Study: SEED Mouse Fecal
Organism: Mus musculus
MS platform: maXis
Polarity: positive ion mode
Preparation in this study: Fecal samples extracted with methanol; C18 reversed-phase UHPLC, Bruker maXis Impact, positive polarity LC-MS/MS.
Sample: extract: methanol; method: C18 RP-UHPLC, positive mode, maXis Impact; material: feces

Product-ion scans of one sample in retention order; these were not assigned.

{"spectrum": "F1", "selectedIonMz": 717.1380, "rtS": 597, "MZ": [123.041,137.056,181.082,195.100,197.077,209.076,211.091,255.116,329.152,369.182,385.177,399.195,447.287,713.968,714.219,714.476,715.579,717.137], "ab": [7,5,5,5,6,6,5,5,8,4,4,4,4,5,6,6,4,100]}

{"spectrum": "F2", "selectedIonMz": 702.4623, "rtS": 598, "MZ": [117.090,123.040,137.055,175.132,181.081,195.096,197.075,209.077,237.107,255.119,267.118,329.156,341.153,389.245,447.292,505.328,699.547,702.461], "ab": [4,9,5,4,7,6,6,5,4,6,4,6,5,4,4,4,5,100]}

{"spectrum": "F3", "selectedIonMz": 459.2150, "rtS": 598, "MZ": [95.048,123.040,137.055,177.089,181.082,183.060,193.080,195.095,197.076,209.075,211.091,251.125,253.104,255.118,267.117,269.133,329.151,459.214], "ab": [18,100,42,23,58,29,18,23,46,19,21,24,21,72,18,29,18,18]}

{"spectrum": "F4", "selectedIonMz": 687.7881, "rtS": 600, "MZ": [117.090,123.041,137.056,179.065,181.082,193.081,195.096,197.075,209.077,211.092,223.092,237.105,255.117,329.152,385.176,685.431,685.559,687.786], "ab": [5,8,5,4,8,4,6,6,4,4,4,4,6,8,6,6,11,100]}

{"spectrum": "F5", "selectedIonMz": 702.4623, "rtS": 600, "MZ": [123.040,123.078,137.056,181.082,195.096,197.075,209.073,211.093,223.090,237.106,255.116,267.114,329.151,341.156,385.177,397.177,699.546,702.461], "ab": [9,4,4,5,5,8,4,4,4,6,8,5,7,5,4,4,5,100]}

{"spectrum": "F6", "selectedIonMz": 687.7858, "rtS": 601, "MZ": [117.089,123.040,137.055,179.066,181.081,183.061,195.095,197.076,209.075,223.090,253.102,255.117,329.152,385.180,389.248,685.430,685.564,687.785], "ab": [3,14,6,4,7,4,5,6,6,3,4,7,10,4,3,6,9,100]}

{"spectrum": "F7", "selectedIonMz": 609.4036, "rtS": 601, "MZ": [123.040,137.056,181.080,193.081,195.098,197.076,211.092,237.106,251.123,255.117,295.147,311.142,313.157,329.151,389.246,447.291,607.389,609.402], "ab": [12,5,4,4,4,6,3,4,5,7,4,3,4,5,3,4,3,100]}

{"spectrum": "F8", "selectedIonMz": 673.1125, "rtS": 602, "MZ": [117.089,123.040,137.055,181.081,183.060,195.096,197.077,209.076,221.109,237.106,255.118,329.155,369.184,389.245,505.327,671.422,671.544,673.111], "ab": [4,9,7,6,4,5,4,4,4,5,5,7,4,4,4,4,7,100]}

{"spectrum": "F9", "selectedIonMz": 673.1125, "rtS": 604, "MZ": [123.040,137.055,181.082,195.096,197.076,209.076,223.091,237.106,255.117,311.143,329.152,357.149,369.187,447.287,621.412,671.372,671.546,673.109], "ab": [12,9,6,5,8,6,6,4,7,4,13,4,6,4,4,21,10,100]}

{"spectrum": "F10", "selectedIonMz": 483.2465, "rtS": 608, "MZ": [123.039,137.054,177.085,179.063,181.080,193.079,195.094,197.072,209.074,221.112,223.089,235.124,237.105,253.103,255.114,295.144,481.258,483.246], "ab": [100,48,22,29,54,37,25,30,29,25,30,24,45,25,24,35,29,42]}

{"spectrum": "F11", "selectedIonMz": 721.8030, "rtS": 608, "MZ": [115.072,117.089,123.038,137.055,175.128,181.081,193.080,195.095,197.074,209.073,223.090,237.105,255.115,329.152,341.148,403.187,719.460,721.802], "ab": [2,2,3,4,2,4,2,3,4,2,2,2,3,3,2,2,2,100]}

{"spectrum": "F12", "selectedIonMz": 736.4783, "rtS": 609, "MZ": [117.088,123.039,137.054,157.099,175.129,181.080,183.059,195.098,197.074,211.090,237.104,255.115,329.152,341.152,387.189,505.324,563.365,736.477], "ab": [3,9,5,3,3,3,3,3,5,5,3,6,3,4,3,3,3,100]}

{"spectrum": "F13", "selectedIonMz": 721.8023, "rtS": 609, "MZ": [117.088,123.039,137.054,179.065,181.079,195.095,197.074,209.077,237.105,249.106,255.117,329.150,381.181,387.192,447.282,563.360,719.366,721.802], "ab": [4,4,5,2,3,2,3,3,2,2,4,5,2,2,2,3,2,100]}

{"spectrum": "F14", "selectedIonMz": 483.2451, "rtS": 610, "MZ": [123.039,137.054,177.083,181.078,193.080,195.094,197.072,209.074,221.110,223.091,235.125,237.105,253.100,255.115,277.134,295.146,481.233,483.249], "ab": [100,32,21,56,28,27,24,37,31,41,30,38,23,27,26,23,29,26]}

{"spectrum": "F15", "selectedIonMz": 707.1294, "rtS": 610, "MZ": [123.039,137.054,175.129,181.078,197.075,209.073,211.089,255.116,329.152,341.152,385.176,403.188,409.256,468.287,679.438,703.706,705.348,707.126], "ab": [7,5,4,6,5,4,3,6,4,3,3,3,3,3,3,3,4,100]}

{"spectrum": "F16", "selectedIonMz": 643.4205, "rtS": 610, "MZ": [123.039,137.055,179.064,181.080,193.078,197.076,209.075,211.090,223.089,237.105,255.115,313.155,329.150,341.153,385.176,641.494,641.561,643.420], "ab": [11,11,5,13,7,12,7,8,5,8,10,6,17,7,6,6,5,100]}

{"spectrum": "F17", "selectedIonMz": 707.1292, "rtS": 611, "MZ": [115.073,117.088,123.039,137.055,175.127,181.081,193.080,195.097,197.076,211.092,255.116,329.149,389.243,403.185,438.275,703.461,705.358,707.129], "ab": [2,3,6,2,2,4,3,2,3,2,5,6,3,3,2,2,3,100]}

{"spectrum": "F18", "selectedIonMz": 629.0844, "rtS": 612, "MZ": [123.039,137.055,181.080,183.059,197.075,209.075,237.106,255.114,325.158,329.150,389.244,438.281,447.282,467.299,505.324,621.405,627.519,629.082], "ab": [9,4,5,3,5,3,3,5,3,7,4,3,4,3,4,4,12,100]}

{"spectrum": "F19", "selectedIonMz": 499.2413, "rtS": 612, "MZ": [123.040,137.054,165.049,177.085,181.080,193.080,195.097,197.074,209.075,223.089,235.125,237.105,251.122,253.100,255.114,295.146,369.180,499.245], "ab": [100,32,30,24,66,39,36,41,27,24,36,43,33,38,59,26,34,25]}

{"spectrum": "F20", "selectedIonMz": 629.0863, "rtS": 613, "MZ": [123.040,137.056,181.081,193.082,195.096,197.077,209.074,255.118,295.148,325.159,329.154,389.246,409.260,447.289,505.332,621.412,627.526,629.085], "ab": [6,4,6,3,4,4,3,5,3,2,7,3,2,5,4,3,8,100]}

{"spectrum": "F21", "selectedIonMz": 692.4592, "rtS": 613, "MZ": [115.075,117.091,123.040,137.056,181.082,193.083,195.097,197.075,209.077,211.092,237.108,255.116,329.155,357.147,387.195,447.286,689.554,692.458], "ab": [2,3,5,3,3,2,3,4,4,2,3,3,5,3,4,2,2,100]}

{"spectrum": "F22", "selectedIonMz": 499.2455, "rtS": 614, "MZ": [121.062,123.040,137.055,181.081,193.081,195.096,197.076,209.075,223.091,235.129,237.107,251.122,253.100,255.118,267.117,293.133,295.148,497.264], "ab": [29,100,46,77,34,29,33,40,33,28,62,32,23,35,31,24,42,25]}

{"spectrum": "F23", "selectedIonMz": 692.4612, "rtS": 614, "MZ": [117.090,123.040,137.056,175.131,181.082,183.062,193.082,195.098,197.076,209.075,223.092,237.110,255.118,311.144,329.155,447.292,505.330,692.461], "ab": [2,8,4,3,4,3,3,2,4,4,3,2,4,2,6,3,2,100]}

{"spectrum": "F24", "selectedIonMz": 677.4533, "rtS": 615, "MZ": [123.041,137.056,181.081,193.080,197.077,211.092,223.091,255.117,329.153,341.154,447.289,477.295,482.308,674.930,675.185,675.433,675.682,677.451], "ab": [10,4,4,3,4,4,3,3,7,3,3,3,3,4,6,8,3,100]}

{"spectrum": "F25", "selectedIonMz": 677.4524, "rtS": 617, "MZ": [117.091,123.041,137.056,181.082,193.082,197.077,209.077,211.092,255.119,313.159,329.154,341.154,369.185,424.268,447.287,675.185,675.422,677.450], "ab": [4,7,5,5,4,5,3,3,6,3,5,3,3,3,3,4,4,100]}

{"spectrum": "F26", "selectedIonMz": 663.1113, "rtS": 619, "MZ": [117.090,123.040,137.058,181.081,195.097,197.076,209.076,223.092,237.105,251.123,255.118,307.147,311.145,329.153,433.278,489.308,563.376,663.109], "ab": [3,8,3,4,6,5,3,4,4,3,3,2,3,8,3,3,3,100]}

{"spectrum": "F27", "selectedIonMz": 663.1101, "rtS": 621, "MZ": [117.091,123.040,137.056,181.083,193.082,195.097,197.077,209.076,223.093,237.108,255.118,325.158,329.157,345.149,389.248,447.288,661.483,663.108], "ab": [3,8,5,4,3,4,6,4,2,3,5,3,4,3,2,3,2,100]}

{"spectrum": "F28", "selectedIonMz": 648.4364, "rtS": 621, "MZ": [117.090,123.041,137.056,181.082,193.083,195.097,197.077,255.117,329.153,341.153,343.169,389.247,409.262,505.335,563.365,621.411,645.534,648.434], "ab": [3,9,5,5,3,6,6,4,8,3,4,4,3,4,3,4,4,100]}

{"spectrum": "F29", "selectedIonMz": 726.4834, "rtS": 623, "MZ": [117.090,123.041,137.057,179.066,181.082,183.061,193.081,195.098,237.109,255.119,311.143,329.153,381.185,410.255,447.288,468.294,685.431,726.483], "ab": [2,5,4,3,4,2,3,3,4,4,3,3,2,3,2,3,3,100]}

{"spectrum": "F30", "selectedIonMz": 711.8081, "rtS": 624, "MZ": [117.090,123.041,137.056,175.133,181.081,193.082,195.096,197.076,209.078,223.091,235.127,237.108,255.121,329.154,403.192,447.288,679.452,711.807], "ab": [2,6,4,2,3,3,3,3,2,2,2,2,3,4,2,2,2,100]}

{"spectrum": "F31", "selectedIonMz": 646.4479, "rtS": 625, "MZ": [123.040,137.057,181.081,197.076,209.075,255.118,329.152,341.154,380.243,389.247,409.262,438.283,447.293,467.302,505.332,563.369,621.412,643.534], "ab": [87,44,60,66,41,61,100,56,39,59,47,37,65,51,50,64,46,56]}

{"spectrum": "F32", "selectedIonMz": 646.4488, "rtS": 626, "MZ": [123.041,137.056,181.081,193.082,195.098,197.076,255.117,329.153,341.157,380.239,389.250,409.261,438.285,447.285,505.329,563.370,621.410,643.524], "ab": [86,70,62,43,43,54,53,100,41,42,40,37,39,53,44,40,48,42]}

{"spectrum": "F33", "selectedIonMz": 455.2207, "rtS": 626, "MZ": [121.062,123.040,137.057,177.086,181.082,183.062,193.080,195.098,197.077,209.077,223.094,235.127,237.109,251.121,255.118,267.116,307.151,455.221], "ab": [33,100,42,21,35,27,24,28,35,47,28,35,31,21,25,24,20,21]}

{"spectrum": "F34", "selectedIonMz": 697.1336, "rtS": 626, "MZ": [117.089,123.040,137.057,179.067,193.082,195.096,197.077,209.077,223.092,237.108,251.123,255.121,295.148,329.155,341.151,389.247,447.285,697.132], "ab": [2,5,4,2,3,4,5,4,4,3,2,3,2,3,2,2,3,100]}

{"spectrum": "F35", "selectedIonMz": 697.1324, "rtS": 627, "MZ": [117.090,123.040,137.055,179.065,181.083,183.062,197.078,209.076,237.108,367.170,369.184,385.181,389.250,424.268,447.291,453.290,695.343,697.132], "ab": [5,6,4,2,3,2,4,4,3,2,3,3,2,2,3,2,2,100]}

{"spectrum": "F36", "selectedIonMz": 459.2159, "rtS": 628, "MZ": [123.041,123.080,137.058,139.072,165.051,177.084,181.082,183.062,193.083,195.098,197.077,237.109,255.116,269.135,329.153,457.236,457.344,459.216], "ab": [100,24,46,19,25,19,50,44,27,25,59,27,73,26,24,24,32,21]}

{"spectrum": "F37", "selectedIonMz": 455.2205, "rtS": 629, "MZ": [123.040,137.056,179.066,181.082,193.081,195.097,197.077,207.098,209.077,223.090,237.107,253.101,255.118,267.115,295.146,323.142,453.241,455.215], "ab": [100,47,21,36,36,30,36,17,53,27,34,22,23,21,19,20,17,17]}

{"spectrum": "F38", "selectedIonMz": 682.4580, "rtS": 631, "MZ": [123.040,137.056,181.083,193.083,195.098,197.076,209.076,223.094,237.109,251.123,255.118,323.143,329.152,381.183,679.450,680.464,680.952,682.457], "ab": [6,3,4,3,3,5,4,2,3,3,4,3,3,2,4,3,6,100]}

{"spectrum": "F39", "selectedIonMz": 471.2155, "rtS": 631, "MZ": [123.040,137.056,165.048,179.068,181.084,183.062,193.081,195.098,197.076,207.098,209.076,223.093,237.110,251.124,253.102,255.119,267.117,469.234], "ab": [100,50,19,25,47,23,26,31,38,23,51,31,26,35,20,38,33,32]}

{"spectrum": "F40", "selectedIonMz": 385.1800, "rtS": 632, "MZ": [121.062,123.041,123.079,137.056,138.063,179.068,181.083,183.060,193.083,195.096,197.079,237.107,251.120,253.106,255.118,295.150,383.200,385.182], "ab": [23,74,13,17,25,21,47,75,19,23,28,14,17,14,100,17,15,14]}

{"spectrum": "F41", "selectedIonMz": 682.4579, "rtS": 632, "MZ": [123.040,137.056,181.082,193.081,195.097,197.077,209.077,211.092,221.113,237.108,255.119,329.155,341.156,351.174,381.186,447.288,680.953,682.456], "ab": [7,3,5,3,3,4,4,4,3,4,3,3,3,2,3,2,5,100]}

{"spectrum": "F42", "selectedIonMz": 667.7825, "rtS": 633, "MZ": [123.041,137.055,181.082,195.097,209.076,237.107,253.103,329.153,351.222,380.242,389.247,438.285,467.303,505.334,563.372,621.411,665.338,667.781], "ab": [5,3,3,2,3,3,2,4,2,2,4,3,3,3,2,3,2,100]}

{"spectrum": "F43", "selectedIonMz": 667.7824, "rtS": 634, "MZ": [123.040,137.055,181.082,197.078,255.118,329.156,351.222,380.243,389.247,409.261,438.282,447.287,467.305,496.323,505.332,563.374,621.412,667.782], "ab": [5,2,3,3,3,2,2,2,4,3,4,3,4,2,3,2,3,100]}

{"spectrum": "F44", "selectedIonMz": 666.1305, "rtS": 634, "MZ": [117.091,123.041,137.056,193.081,209.076,313.196,329.156,380.242,389.250,409.262,409.765,438.282,447.287,467.306,496.323,505.330,563.371,621.411], "ab": [71,91,51,52,86,54,60,64,76,88,47,80,100,61,60,87,64,89]}

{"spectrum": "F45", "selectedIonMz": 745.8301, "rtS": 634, "MZ": [117.090,123.041,137.056,179.066,181.081,195.097,197.078,209.077,211.091,237.108,255.117,329.155,385.179,387.197,415.191,441.205,743.609,745.830], "ab": [3,4,2,2,2,2,5,3,2,3,3,4,3,3,2,2,3,100]}

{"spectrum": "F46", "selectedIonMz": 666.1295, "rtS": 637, "MZ": [123.040,137.056,175.131,195.097,237.107,329.154,380.241,389.246,409.261,438.281,447.288,467.304,467.805,496.325,505.328,525.346,563.372,621.411], "ab": [58,53,42,43,58,55,59,74,80,91,100,95,43,47,65,41,69,71]}

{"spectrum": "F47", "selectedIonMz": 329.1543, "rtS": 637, "MZ": [107.085,121.062,123.041,125.019,137.056,138.063,165.051,181.082,183.061,197.076,197.115,209.076,223.091,225.070,253.102,255.117,327.173,329.152], "ab": [12,21,71,18,25,14,13,22,83,51,14,10,14,11,13,100,9,23]}

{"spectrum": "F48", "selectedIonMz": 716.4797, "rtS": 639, "MZ": [123.041,137.057,181.081,195.098,197.077,209.078,211.093,223.092,237.108,255.118,267.119,295.151,311.145,329.154,369.186,385.180,713.591,716.479], "ab": [6,3,3,2,5,3,3,2,4,4,3,2,2,5,2,3,4,100]}

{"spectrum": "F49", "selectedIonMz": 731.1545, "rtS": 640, "MZ": [123.041,137.057,181.084,193.081,195.096,197.078,237.108,255.117,329.152,387.196,447.291,728.483,728.599,728.733,728.985,729.480,729.610,731.155], "ab": [7,5,5,3,3,4,3,5,4,3,3,3,3,4,3,3,3,100]}

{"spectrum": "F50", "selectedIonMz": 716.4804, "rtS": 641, "MZ": [123.040,137.056,175.133,181.082,195.098,197.077,209.076,211.092,223.092,237.108,255.120,267.117,329.155,385.180,397.182,403.191,713.606,716.479], "ab": [5,4,2,3,2,4,3,2,3,3,3,2,4,2,2,2,4,100]}

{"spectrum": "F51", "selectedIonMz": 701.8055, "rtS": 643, "MZ": [117.092,123.040,137.056,153.051,179.103,181.082,197.077,209.077,237.107,253.104,255.118,267.116,329.153,341.153,385.179,698.646,699.583,701.803], "ab": [3,9,5,3,3,4,7,3,4,3,4,3,7,3,4,4,6,100]}

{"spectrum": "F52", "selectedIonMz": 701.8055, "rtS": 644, "MZ": [123.041,137.056,181.081,193.082,195.098,197.078,209.079,211.093,223.092,255.117,329.155,387.198,433.269,438.281,460.297,491.314,699.591,701.804], "ab": [6,5,5,3,4,4,3,3,2,2,5,2,2,2,3,2,5,100]}

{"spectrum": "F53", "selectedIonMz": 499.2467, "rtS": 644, "MZ": [123.040,137.056,163.072,179.068,181.083,193.080,195.098,197.077,209.075,223.092,235.129,237.107,251.122,253.102,255.118,295.150,497.231,499.249], "ab": [100,45,26,25,78,34,41,57,41,46,35,54,31,27,56,43,30,29]}

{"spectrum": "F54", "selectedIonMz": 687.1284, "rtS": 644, "MZ": [123.040,137.057,181.082,195.098,197.076,255.118,329.154,369.186,409.264,438.282,447.287,467.301,496.323,505.329,621.417,685.434,685.571,687.130], "ab": [5,3,3,3,4,5,5,3,3,3,3,3,3,3,3,5,3,100]}

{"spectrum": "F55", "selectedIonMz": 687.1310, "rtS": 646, "MZ": [123.040,137.056,181.081,195.099,197.079,223.092,237.108,255.118,329.154,389.248,409.260,438.283,447.289,467.306,679.456,685.431,685.567,687.130], "ab": [3,2,3,3,2,2,3,4,5,2,2,3,3,3,3,3,4,100]}

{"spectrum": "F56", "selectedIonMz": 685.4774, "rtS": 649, "MZ": [117.090,123.041,137.057,181.082,197.077,255.118,329.155,380.246,389.249,409.265,409.767,438.284,447.288,467.303,505.331,563.372,621.415,679.454], "ab": [55,96,66,66,72,55,73,72,100,96,60,92,90,65,76,56,72,80]}

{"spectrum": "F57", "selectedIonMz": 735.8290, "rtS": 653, "MZ": [123.040,137.056,181.083,183.063,193.082,195.097,197.078,209.078,211.092,237.109,255.119,329.158,341.152,424.268,447.296,496.319,679.462,735.829], "ab": [3,2,2,2,2,2,4,2,2,2,4,2,2,2,2,2,2,100]}

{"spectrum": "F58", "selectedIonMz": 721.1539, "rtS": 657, "MZ": [123.040,137.058,183.062,195.097,197.077,209.079,211.093,237.107,253.101,255.118,329.158,345.155,385.181,403.191,431.278,460.296,685.439,721.153], "ab": [5,2,2,2,5,2,3,2,2,3,4,2,2,2,2,3,2,100]}

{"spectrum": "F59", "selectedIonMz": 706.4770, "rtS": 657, "MZ": [123.041,137.058,197.076,209.076,237.107,255.119,329.156,385.185,389.247,399.197,403.193,409.268,438.285,447.293,496.325,563.377,679.457,706.477], "ab": [7,4,4,4,3,4,6,3,3,3,4,3,3,3,3,2,3,100]}

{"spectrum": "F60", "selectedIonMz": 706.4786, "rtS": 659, "MZ": [117.091,123.040,137.057,181.082,197.076,209.076,255.117,329.155,403.191,409.263,438.286,447.290,467.304,496.326,525.346,621.413,679.453,706.478], "ab": [2,4,2,2,3,2,3,4,3,3,3,2,3,2,2,2,3,100]}
